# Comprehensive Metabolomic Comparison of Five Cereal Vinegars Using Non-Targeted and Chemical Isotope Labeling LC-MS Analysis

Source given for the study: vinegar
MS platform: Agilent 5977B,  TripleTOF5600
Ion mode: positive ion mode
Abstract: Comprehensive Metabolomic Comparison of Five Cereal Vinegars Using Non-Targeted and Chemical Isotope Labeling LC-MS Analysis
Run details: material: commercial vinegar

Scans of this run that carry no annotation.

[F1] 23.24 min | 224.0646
<mzs>57.935 84.959 96.939 118.916 118.998 119.998 133.015 134.007 137.961 138.971 141.934 150.024 160.949 162.974 163.963 165.990 179.962 190.025 190.999 192.000 207.027 207.041 208.032 210.014</mzs>
<intensities>2 7 7 3 5 5 2 7 13 2 2 3 3 8 5 11 11 3 9 74 6 7 100 8</intensities>

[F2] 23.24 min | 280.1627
<mzs>56.967 82.076 121.029 122.035 149.024 150.025 201.048 202.051</mzs>
<intensities>4 4 14 30 100 85 11 27</intensities>

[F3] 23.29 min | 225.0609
<mzs>73.046 77.042 99.002 101.952 105.032 119.000 135.017 153.061 162.948 162.968 164.966 166.993 182.975 192.986 193.000 207.032 209.031</mzs>
<intensities>6 3 6 6 9 13 5 7 4 5 4 7 4 6 39 4 100</intensities>

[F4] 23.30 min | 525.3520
<mzs>123.085 150.091 163.076 198.110 275.202 292.232 344.271 441.302 441.336 453.299 471.296 471.347 489.314 507.326 507.352 525.347</mzs>
<intensities>5 15 24 6 10 4 10 100 30 29 9 4 9 51 35 47</intensities>

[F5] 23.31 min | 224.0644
<mzs>56.943 84.960 96.940 97.974 115.009 118.923 120.003 133.913 134.016 137.964 149.020 161.952 163.971 165.988 176.976 191.002 191.997 207.037 208.033 209.012 210.018 224.066</mzs>
<intensities>5 4 6 3 2 6 5 2 15 4 3 4 11 18 4 16 57 14 100 3 9 3</intensities>

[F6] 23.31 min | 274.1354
<mzs>77.039 77.043 128.064 141.009 148.970 171.031 173.042 201.044</mzs>
<intensities>7 5 7 2 10 8 10 100</intensities>

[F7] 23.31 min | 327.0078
<mzs>69.070 77.041 79.059 80.970 80.978 98.984 151.048 152.063 153.066 168.059 187.027 215.022 227.089 228.094 229.105 233.032 251.051</mzs>
<intensities>4 15 7 4 16 100 6 48 28 37 17 46 19 19 8 11 16</intensities>

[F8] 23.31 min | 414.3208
<mzs>59.080 118.085 414.318</mzs>
<intensities>16 100 53</intensities>

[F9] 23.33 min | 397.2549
<mzs>55.059 69.070 70.067 86.058 87.093 119.087 133.068 147.084 147.121 151.075 159.113 247.202 257.192 332.262 333.203 361.277 361.293 362.273 379.295 379.305 397.256</mzs>
<intensities>1 5 7 3 6 2 2 2 7 13 2 20 2 33 8 33 11 20 50 16 100</intensities>

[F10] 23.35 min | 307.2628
<mzs>55.020 57.945 67.055 69.076 82.990 91.053 111.079 149.023 163.109</mzs>
<intensities>17 6 6 4 21 4 100 15 10</intensities>

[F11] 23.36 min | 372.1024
<mzs>73.049 74.049 91.056 133.011 134.016 141.063 147.063 178.965 179.967 191.994 201.870 208.031 222.935 248.987 249.991 250.967 250.989 251.969 265.015 266.024 266.999 267.998 269.977 281.042 282.046 282.060 286.014 356.070</mzs>
<intensities>30 11 3 10 7 3 2 4 5 6 4 5 9 6 17 23 5 32 3 4 31 100 7 8 5 12 7 38</intensities>

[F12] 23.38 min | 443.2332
<mzs>209.079 223.107 232.102 237.071 317.169 317.182 335.183 353.198 363.309</mzs>
<intensities>20 6 2 2 5 12 26 100 3</intensities>
